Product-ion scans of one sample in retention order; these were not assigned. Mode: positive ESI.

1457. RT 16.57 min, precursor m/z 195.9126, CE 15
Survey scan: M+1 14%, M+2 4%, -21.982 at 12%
177.130	100

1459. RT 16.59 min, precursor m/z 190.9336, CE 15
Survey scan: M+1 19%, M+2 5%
107.051	41,
111.009	78,
128.929	100,
132.902	64,
132.909	29,
134.907	31,
140.185	31

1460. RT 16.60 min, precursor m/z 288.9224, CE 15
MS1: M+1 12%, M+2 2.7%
109.988	56,
111.889	38,
113.910	36,
128.873	100,
132.903	86,
134.895	38,
144.865	50,
157.898	39,
169.867	35,
172.862	66,
175.894	39,
186.885	45,
189.848	39,
201.837	36,
209.864	42,
212.872	44,
217.153	34,
225.900	61,
229.875	37,
240.932	44,
247.842	35,
247.890	44

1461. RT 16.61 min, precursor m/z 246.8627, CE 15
127.866	40,
129.900	24,
130.889	25,
132.903	19,
143.012	26,
145.912	17,
149.907	100,
150.909	22,
150.915	9,
150.919	31,
151.928	27,
165.920	22,
167.917	65,
171.859	18,
178.910	20,
188.910	14,
189.916	25,
190.936	55,
194.866	25,
198.833	27,
208.910	20,
209.942	17

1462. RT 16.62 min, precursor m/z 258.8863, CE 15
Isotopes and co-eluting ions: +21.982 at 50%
111.891	44,
128.866	82,
145.877	46,
156.905	53,
157.901	44,
172.816	60,
172.861	100,
172.867	55,
174.913	73,
180.923	75,
183.865	58,
198.934	53,
200.931	92,
201.889	60,
208.019	36,
242.851	58,
244.115	41

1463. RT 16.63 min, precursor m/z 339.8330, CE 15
116.909	92,
121.024	100,
132.909	90,
166.851	49,
171.860	89,
172.861	48,
174.835	62,
179.077	46,
186.923	56,
187.830	80,
187.835	89,
193.840	51,
204.835	54,
205.865	46,
210.845	47,
215.119	69,
231.845	89,
278.825	56,
278.834	52,
281.056	54,
282.839	57,
309.008	48

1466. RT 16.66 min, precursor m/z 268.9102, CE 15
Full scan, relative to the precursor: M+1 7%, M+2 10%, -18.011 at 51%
111.055	49,
128.898	40,
132.070	33,
138.828	28,
140.873	26,
140.918	56,
144.870	47,
146.907	95,
152.037	28,
152.899	35,
153.879	52,
155.881	30,
166.916	29,
171.861	33,
180.906	28,
180.916	91,
199.795	31,
199.845	28,
210.887	37,
233.859	47,
245.117	100,
260.742	33

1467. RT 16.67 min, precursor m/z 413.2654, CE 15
202.838	20,
204.830	16,
204.837	23,
222.844	24,
245.761	18,
245.767	20,
262.781	22,
265.810	100,
266.805	32,
281.799	15,
282.812	20,
283.814	18,
289.863	16,
294.800	16,
294.814	20,
309.792	23,
326.802	23,
354.812	23,
355.811	22,
356.809	16,
366.758	25,
413.265	32

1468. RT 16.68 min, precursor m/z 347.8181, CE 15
136.062	23,
137.064	13,
144.869	5,
202.840	4,
203.847	8,
204.834	100,
205.836	10,
206.838	4,
216.829	5,
220.829	6,
222.840	4,
222.847	14,
223.846	12,
240.851	5,
248.830	7,
249.833	8,
250.835	7,
251.831	6,
266.833	11,
267.827	5,
267.850	5,
284.847	4

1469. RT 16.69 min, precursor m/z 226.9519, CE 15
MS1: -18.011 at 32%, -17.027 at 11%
132.906	23,
132.943	23,
141.072	46,
150.062	28,
150.914	25,
153.874	30,
199.054	34,
211.201	100

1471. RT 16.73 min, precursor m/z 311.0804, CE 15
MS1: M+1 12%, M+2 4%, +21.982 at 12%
110.037	7,
122.014	5,
136.060	5,
144.931	8,
156.083	6,
178.075	5,
189.848	8,
190.149	7,
191.860	6,
192.871	9,
205.845	5,
209.873	100,
210.871	30,
211.872	25,
220.018	7,
227.880	6,
227.889	13,
247.905	6,
250.899	22,
251.911	13,
252.906	9,
311.078	7

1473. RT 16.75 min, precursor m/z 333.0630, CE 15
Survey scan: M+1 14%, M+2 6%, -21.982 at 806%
107.083	29,
174.871	38,
187.834	41,
188.858	23,
200.859	23,
203.835	28,
204.837	46,
218.073	31,
222.852	26,
231.835	38,
231.840	29,
246.889	24,
249.834	100,
250.831	41,
253.882	26,
255.853	46,
262.843	38,
270.078	26,
270.856	29,
273.870	35,
286.793	25,
291.832	28

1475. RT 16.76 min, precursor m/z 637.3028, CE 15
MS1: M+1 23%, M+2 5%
136.930	63,
178.834	100,
392.368	46,
408.788	67,
415.777	46,
421.788	46,
425.124	80,
431.747	50,
446.457	48,
457.740	89,
474.285	83,
477.670	59,
492.796	52,
530.625	57,
538.680	46,
557.798	48,
560.045	48,
578.655	46,
579.635	46,
592.678	48,
593.679	67,
609.197	48

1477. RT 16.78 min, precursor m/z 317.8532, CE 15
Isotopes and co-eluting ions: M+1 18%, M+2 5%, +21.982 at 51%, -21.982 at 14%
112.900	46,
118.931	41,
161.883	27,
172.868	27,
174.902	35,
183.080	41,
186.162	36,
186.878	35,
190.874	48,
204.832	36,
206.875	36,
211.827	27,
236.874	40,
238.839	44,
246.810	35,
247.136	49,
261.838	43,
264.868	27,
270.861	35,
271.787	100,
291.819	36,
301.842	27

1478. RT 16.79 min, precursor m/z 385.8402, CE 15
128.896	42,
134.892	41,
144.940	86,
152.905	47,
184.891	44,
218.894	66,
235.839	61,
235.850	71,
251.851	64,
254.843	93,
264.803	62,
270.853	75,
273.823	83,
276.806	53,
276.858	63,
279.826	46,
285.807	47,
293.803	71,
296.855	44,
316.801	100,
321.827	80,
329.812	42

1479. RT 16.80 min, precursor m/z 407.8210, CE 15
128.872	70,
144.040	35,
166.107	45,
172.863	69,
196.800	46,
205.845	34,
207.895	37,
224.100	37,
228.824	34,
231.835	35,
246.804	42,
264.799	64,
264.805	77,
278.828	42,
299.809	53,
313.076	37,
319.359	37,
321.882	37,
326.800	100,
327.798	39,
367.776	37,
380.770	41

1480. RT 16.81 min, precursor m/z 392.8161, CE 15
112.900	55,
156.888	85,
167.833	47,
204.838	70,
228.846	80,
256.808	39,
258.824	79,
274.819	76,
276.069	41,
288.790	41,
293.829	39,
304.878	100,
305.800	48,
318.793	45,
318.815	42,
322.778	59,
330.252	64,
332.789	65,
336.105	59,
350.794	48,
354.290	59,
355.184	47

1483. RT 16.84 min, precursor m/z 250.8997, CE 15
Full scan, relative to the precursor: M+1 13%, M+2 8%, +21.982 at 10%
105.860	37,
132.902	82,
139.865	24,
144.910	44,
146.918	100,
149.907	27,
150.912	68,
151.867	44,
161.905	44,
165.036	35,
166.931	44,
167.914	42,
167.922	29,
168.048	52,
175.133	27,
176.891	32,
189.781	42,
190.877	61,
191.934	48,
194.131	23,
204.833	35

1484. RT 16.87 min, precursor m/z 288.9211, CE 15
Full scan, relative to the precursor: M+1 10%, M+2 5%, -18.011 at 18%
111.891	48,
112.877	46,
119.088	50,
125.874	61,
126.877	49,
126.961	63,
145.877	43,
151.011	67,
155.014	46,
157.895	72,
168.909	43,
172.866	41,
179.152	39,
184.882	61,
185.920	46,
194.024	41,
212.872	89,
217.929	52,
233.113	63,
252.008	39,
255.853	43,
273.117	100

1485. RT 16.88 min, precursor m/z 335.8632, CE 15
128.946	47,
144.868	45,
148.062	50,
171.860	100,
173.834	47,
187.830	82,
188.841	39,
189.849	70,
189.869	94,
190.053	47,
200.840	37,
206.835	48,
206.847	64,
206.894	40,
222.845	59,
233.834	85,
233.855	73,
249.829	40,
252.855	88,
271.848	40,
279.863	82,
299.842	78

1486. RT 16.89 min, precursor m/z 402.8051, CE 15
191.868	44,
206.903	71,
249.808	50,
249.879	61,
262.807	44,
265.792	38,
267.806	45,
270.314	38,
270.797	73,
281.800	37,
289.270	49,
294.811	100,
295.809	38,
299.742	54,
315.774	87,
317.817	59,
318.726	38,
324.763	50,
324.856	49,
325.793	70,
326.846	37,
369.775	59

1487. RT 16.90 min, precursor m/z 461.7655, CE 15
105.070	55,
123.056	43,
126.026	58,
148.148	73,
184.835	50,
188.051	40,
199.143	40,
207.136	45,
232.954	48,
268.844	77,
283.818	72,
285.810	100,
319.250	47,
326.885	47,
347.796	48,
356.763	58,
356.779	40,
362.745	48,
371.774	43,
375.839	40,
389.813	43,
399.799	93

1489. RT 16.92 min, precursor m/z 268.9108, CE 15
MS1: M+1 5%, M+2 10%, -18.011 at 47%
100.124	36,
108.923	50,
112.903	34,
120.954	64,
128.894	25,
140.869	38,
171.857	100,
191.871	84,
194.858	25,
205.863	30,
209.872	27,
227.881	71,
229.939	27,
239.878	32,
253.946	25

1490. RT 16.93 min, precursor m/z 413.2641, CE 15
164.932	24,
190.926	25,
204.836	31,
205.835	27,
223.853	22,
232.993	25,
246.778	25,
261.771	38,
264.801	25,
265.808	100,
266.808	42,
266.815	22,
271.725	40,
274.864	26,
306.769	23,
311.814	21,
312.804	22,
313.828	23,
327.805	32,
327.814	42,
351.761	21,
355.798	90

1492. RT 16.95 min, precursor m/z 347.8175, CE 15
119.036	6,
132.906	7,
136.061	15,
187.853	5,
202.836	12,
202.843	10,
204.759	6,
204.834	100,
205.833	11,
209.898	6,
220.829	9,
222.843	15,
224.848	5,
237.829	5,
248.830	7,
249.835	11,
257.818	8,
266.836	27,
287.853	5,
295.828	7,
297.843	6,
344.823	10

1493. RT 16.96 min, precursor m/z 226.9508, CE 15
133.900	52,
148.915	100,
190.930	59

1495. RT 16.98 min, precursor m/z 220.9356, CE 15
133.911	22,
158.448	44,
172.884	50,
187.994	100,
189.268	21,
198.746	31

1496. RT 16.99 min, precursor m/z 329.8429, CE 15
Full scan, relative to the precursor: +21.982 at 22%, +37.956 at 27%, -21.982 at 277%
132.909	50,
140.923	35,
150.018	31,
172.893	100,
190.828	49,
192.831	50,
197.835	31,
202.901	30,
204.831	36,
208.889	32,
212.846	31,
212.889	35,
229.799	73,
232.830	31,
249.825	60,
249.830	32,
252.848	31,
254.794	34,
262.800	31,
267.041	38,
282.787	53,
287.882	36

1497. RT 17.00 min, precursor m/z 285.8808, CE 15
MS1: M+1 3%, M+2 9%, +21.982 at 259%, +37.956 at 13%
105.070	31,
116.932	49,
117.934	72,
118.913	30,
119.039	54,
150.914	72,
178.884	56,
180.906	41,
186.875	35,
189.875	35,
198.874	57,
207.879	39,
209.872	41,
210.883	59,
211.865	43,
211.881	48,
212.870	100,
213.856	52,
217.926	46,
227.882	89,
243.955	35,
268.138	39

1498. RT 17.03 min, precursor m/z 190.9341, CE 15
106.992	100,
107.052	35,
132.906	52

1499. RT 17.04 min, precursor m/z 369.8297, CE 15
106.966	33,
162.976	51,
188.840	32,
201.209	27,
206.834	38,
222.799	27,
238.875	27,
242.847	27,
248.834	40,
249.837	86,
256.813	61,
270.818	29,
284.801	100,
286.323	35,
286.890	48,
287.849	44,
303.823	27,
306.866	27,
312.845	47,
327.807	28,
334.824	32,
348.985	35

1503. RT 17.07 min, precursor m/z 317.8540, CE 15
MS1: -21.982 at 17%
127.863	37,
129.065	51,
142.889	35,
150.913	32,
169.898	30,
171.857	28,
171.863	62,
171.885	44,
172.867	28,
183.093	100,
185.896	31,
187.882	25,
189.882	26,
200.842	25,
200.871	95,
208.858	26,
215.825	32,
230.875	68,
245.877	42,
258.891	32,
262.930	46,
302.788	30

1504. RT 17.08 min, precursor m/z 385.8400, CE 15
251.783	32,
256.844	43,
256.850	37,
257.848	43,
260.877	50,
267.802	39,
272.855	32,
273.812	38,
278.838	47,
281.805	100,
281.822	35,
282.809	35,
285.799	30,
286.792	42,
291.864	36,
295.686	30,
304.801	30,
312.905	53,
315.365	50,
345.745	32,
346.815	34,
349.751	39

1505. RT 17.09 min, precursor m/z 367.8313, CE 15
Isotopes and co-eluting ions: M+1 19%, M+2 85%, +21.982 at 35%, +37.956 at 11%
136.059	55,
136.065	53,
178.905	51,
188.803	100,
198.940	72,
221.827	47,
227.787	43,
233.859	79,
237.893	62,
246.817	70,
247.838	45,
248.823	55,
249.833	70,
258.832	53,
262.808	51,
263.872	60,
276.828	47,
287.853	98,
291.845	45,
306.928	49,
309.799	87,
327.842	57

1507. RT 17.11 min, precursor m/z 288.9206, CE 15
118.934	59,
127.888	56,
132.906	66,
142.874	53,
154.851	90,
162.165	62,
164.971	61,
172.863	84,
187.116	72,
188.860	84,
190.828	75,
191.901	81,
200.907	100,
205.867	88,
207.014	97,
229.879	66,
230.006	81,
230.868	75,
232.830	78,
257.221	81,
269.909	53,
280.108	53

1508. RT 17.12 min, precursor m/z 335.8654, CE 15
132.906	35,
171.861	99,
187.830	43,
189.875	37,
191.886	21,
199.825	19,
200.895	19,
204.836	79,
205.839	47,
206.850	19,
206.900	100,
211.801	22,
213.038	19,
224.853	36,
229.140	32,
249.831	22,
255.849	52,
267.116	25,
269.860	24,
273.865	28,
286.986	21,
295.777	31

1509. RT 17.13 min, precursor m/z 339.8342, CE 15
140.921	39,
162.909	36,
188.828	37,
189.859	48,
189.872	35,
206.818	35,
206.826	31,
206.899	48,
212.868	43,
223.846	31,
224.912	60,
230.908	36,
233.859	35,
236.864	100,
240.807	31,
248.819	31,
256.893	43,
260.787	45,
276.832	33,
280.835	34,
282.852	31,
301.813	33

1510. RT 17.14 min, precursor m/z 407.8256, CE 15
160.123	29,
162.039	20,
214.930	17,
222.820	16,
222.907	14,
228.823	16,
248.812	15,
257.764	17,
258.776	31,
260.771	14,
264.802	24,
266.799	24,
269.830	18,
276.149	16,
276.819	13,
282.811	22,
284.258	15,
298.806	30,
299.810	25,
316.815	24,
326.798	100,
343.793	14

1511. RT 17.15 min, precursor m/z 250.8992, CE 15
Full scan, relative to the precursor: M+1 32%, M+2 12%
133.910	100,
133.917	78,
150.905	52,
194.961	63

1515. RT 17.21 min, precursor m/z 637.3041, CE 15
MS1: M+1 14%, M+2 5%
115.925	44,
201.951	46,
243.156	49,
320.825	41,
329.753	56,
339.699	82,
358.127	51,
365.820	64,
392.758	39,
394.806	49,
408.918	44,
419.795	57,
434.800	49,
456.737	69,
468.780	56,
479.751	71,
482.656	89,
503.753	43,
507.738	49,
524.046	59,
590.672	48,
606.683	100

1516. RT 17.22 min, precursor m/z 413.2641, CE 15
156.893	38,
162.942	72,
204.831	55,
204.837	50,
223.851	51,
232.835	38,
249.837	58,
265.806	47,
279.895	35,
281.798	57,
281.807	33,
283.822	100,
289.234	40,
290.758	36,
301.725	37,
302.819	36,
302.850	46,
313.815	33,
354.772	36,
371.280	41,
375.810	60,
413.267	41

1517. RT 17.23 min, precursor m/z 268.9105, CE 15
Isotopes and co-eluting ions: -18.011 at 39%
112.900	94,
125.892	48,
160.916	39,
172.870	43,
209.872	100,
209.881	28,
210.883	77,
233.859	20,
233.866	72,
254.093	51

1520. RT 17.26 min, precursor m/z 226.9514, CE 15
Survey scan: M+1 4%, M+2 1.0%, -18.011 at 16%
104.850	70,
157.077	42,
164.183	100,
191.048	68,
204.978	72,
225.076	51

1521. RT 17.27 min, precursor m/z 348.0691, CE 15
136.063	29,
144.922	6,
155.971	6,
202.837	5,
202.843	9,
204.834	100,
205.238	5,
205.830	7,
207.880	6,
222.844	19,
230.870	7,
237.860	5,
245.087	5,
246.894	8,
247.818	7,
249.837	33,
257.858	6,
266.828	10,
266.837	10,
268.834	9,
289.861	10,
316.825	7

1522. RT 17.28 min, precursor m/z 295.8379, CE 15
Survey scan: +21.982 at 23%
166.872	19,
168.093	39,
169.863	18,
171.859	100,
172.865	21,
188.861	27,
189.867	47,
189.875	24,
192.886	36,
205.861	32,
207.882	15,
209.871	29,
209.878	30,
210.873	48,
212.886	16,
214.047	33,
217.865	20,
217.975	22,
234.863	31,
235.880	19,
238.892	18,
262.935	22

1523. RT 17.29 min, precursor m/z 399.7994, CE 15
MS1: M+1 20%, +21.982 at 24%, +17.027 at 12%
121.871	32,
185.855	36,
191.187	48,
204.835	33,
212.878	36,
233.860	31,
260.948	32,
262.802	56,
264.795	32,
266.835	72,
284.065	39,
293.823	72,
315.833	35,
325.816	68,
326.757	35,
326.802	31,
339.793	100,
354.801	35,
357.118	32,
357.151	36,
363.806	40,
371.182	47

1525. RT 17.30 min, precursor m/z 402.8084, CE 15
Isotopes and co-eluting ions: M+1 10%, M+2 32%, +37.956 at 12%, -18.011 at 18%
166.815	42,
168.018	40,
205.836	60,
224.885	56,
227.125	47,
232.283	51,
250.823	100,
251.818	40,
260.163	64,
267.852	73,
281.786	51,
294.802	44,
294.994	53,
297.825	49,
310.797	45,
311.791	40,
323.755	51,
336.755	40,
337.817	40,
347.816	53,
356.811	47,
368.793	51

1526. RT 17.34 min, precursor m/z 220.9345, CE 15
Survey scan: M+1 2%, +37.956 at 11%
133.911	61,
137.061	100,
156.893	82

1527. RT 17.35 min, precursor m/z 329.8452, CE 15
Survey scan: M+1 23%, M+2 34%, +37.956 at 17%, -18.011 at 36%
111.975	55,
135.004	73,
140.919	100,
148.060	35,
158.922	27,
174.858	86,
217.837	32,
217.844	33,
232.833	57,
236.887	34,
241.848	50,
250.824	46,
259.886	31,
268.863	36,
273.856	33,
275.881	32,
285.860	35,
287.851	52,
289.846	36,
293.830	51,
312.089	38,
315.100	28

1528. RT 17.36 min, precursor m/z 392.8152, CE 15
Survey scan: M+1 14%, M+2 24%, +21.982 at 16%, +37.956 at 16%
112.088	92,
122.071	62,
134.096	59,
135.996	85,
156.890	92,
174.907	59,
214.841	100,
218.899	100,
246.861	77,
257.820	56,
258.828	59,
258.840	56,
266.760	54,
274.829	72,
278.805	82,
301.277	77,
306.864	62,
311.159	59,
327.815	59,
340.955	85,
347.828	64,
351.704	92

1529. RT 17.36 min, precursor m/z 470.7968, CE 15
111.055	45,
224.908	53,
224.915	100,
246.832	49,
270.901	45,
295.809	45,
329.726	49,
340.802	66,
342.037	78,
346.758	60,
349.761	45,
350.778	62,
357.804	45,
367.845	60,
372.762	47,
377.740	64,
393.769	80,
409.752	66,
432.770	70,
437.767	45,
437.800	47,
456.160	90

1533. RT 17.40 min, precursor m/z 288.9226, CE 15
114.876	44,
128.872	100,
134.912	38,
162.911	46,
162.917	21,
165.115	29,
172.864	29,
173.869	31,
184.877	35,
193.891	27,
202.899	50,
206.900	37,
212.865	42,
212.875	32,
214.882	31,
229.075	38,
242.904	40,
247.881	29

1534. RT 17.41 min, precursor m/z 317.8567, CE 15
113.964	41,
125.871	30,
140.920	65,
144.863	41,
148.114	38,
149.043	39,
156.892	100,
189.165	35,
190.860	46,
195.845	39,
209.134	41,
216.825	76,
220.882	83,
225.813	89,
243.859	57,
248.885	43,
250.839	33,
251.845	70,
255.850	57,
256.875	45,
256.882	51,
263.120	65

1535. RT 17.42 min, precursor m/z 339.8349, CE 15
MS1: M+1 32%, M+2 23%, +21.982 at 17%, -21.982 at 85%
104.929	39,
144.933	44,
155.866	65,
172.861	35,
173.833	35,
176.891	56,
179.906	35,
188.837	44,
195.823	41,
207.917	37,
210.897	35,
218.828	41,
222.844	63,
227.140	43,
227.824	100,
236.839	43,
250.881	35,
260.838	72,
268.816	98,
276.829	50,
288.807	35,
308.850	70

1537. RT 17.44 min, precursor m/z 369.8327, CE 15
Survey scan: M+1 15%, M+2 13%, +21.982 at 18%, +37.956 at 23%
127.001	68,
187.776	62,
206.922	52,
222.034	37,
244.792	91,
246.831	37,
248.829	100,
248.838	42,
252.284	52,
262.839	40,
264.799	48,
264.869	38,
268.106	35,
271.798	45,
278.831	67,
281.854	46,
302.129	57,
310.175	45,
315.705	51,
324.842	89,
326.847	40,
350.158	41

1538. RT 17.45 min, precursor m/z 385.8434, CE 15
109.065	46,
140.092	51,
174.883	55,
200.899	38,
201.834	55,
206.896	56,
229.859	39,
246.862	42,
248.831	48,
248.852	40,
256.851	45,
257.860	43,
264.102	62,
264.795	38,
264.805	99,
266.169	51,
266.844	100,
273.940	42,
279.844	100,
324.735	85,
329.989	61,
371.804	53

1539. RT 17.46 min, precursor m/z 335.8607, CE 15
157.049	39,
162.912	52,
187.834	52,
189.041	27,
190.172	55,
190.840	39,
199.962	30,
205.840	99,
208.844	29,
214.855	35,
217.860	52,
224.911	100,
234.842	27,
241.858	44,
249.834	51,
251.845	38,
252.850	27,
278.793	43,
292.888	32,
294.840	27,
300.087	63,
317.852	56

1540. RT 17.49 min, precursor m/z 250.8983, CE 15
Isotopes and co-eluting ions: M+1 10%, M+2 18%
127.057	97,
128.870	52,
142.127	100,
148.910	77,
150.856	55,
165.069	57,
167.917	73,
186.877	71,
196.918	58,
208.957	48

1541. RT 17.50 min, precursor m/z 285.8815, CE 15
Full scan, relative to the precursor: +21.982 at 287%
107.075	42,
117.930	25,
128.874	20,
134.940	24,
145.100	21,
149.098	32,
153.067	22,
156.918	19,
176.861	22,
177.162	25,
188.912	19,
192.874	28,
209.872	100,
209.878	58,
214.880	18,
214.919	24,
222.864	27,
227.886	25,
227.901	24,
241.990	21,
247.883	40,
268.822	31

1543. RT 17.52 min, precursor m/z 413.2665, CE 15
168.957	38,
187.922	38,
205.836	37,
209.875	37,
241.779	39,
244.777	62,
250.813	66,
260.767	44,
261.765	41,
264.802	41,
265.807	76,
276.840	48,
283.819	77,
301.835	45,
311.806	54,
312.800	49,
326.818	100,
346.819	55,
349.110	44,
357.801	62,
376.212	41,
388.778	46

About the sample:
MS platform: Waters SYNAPT G2-S
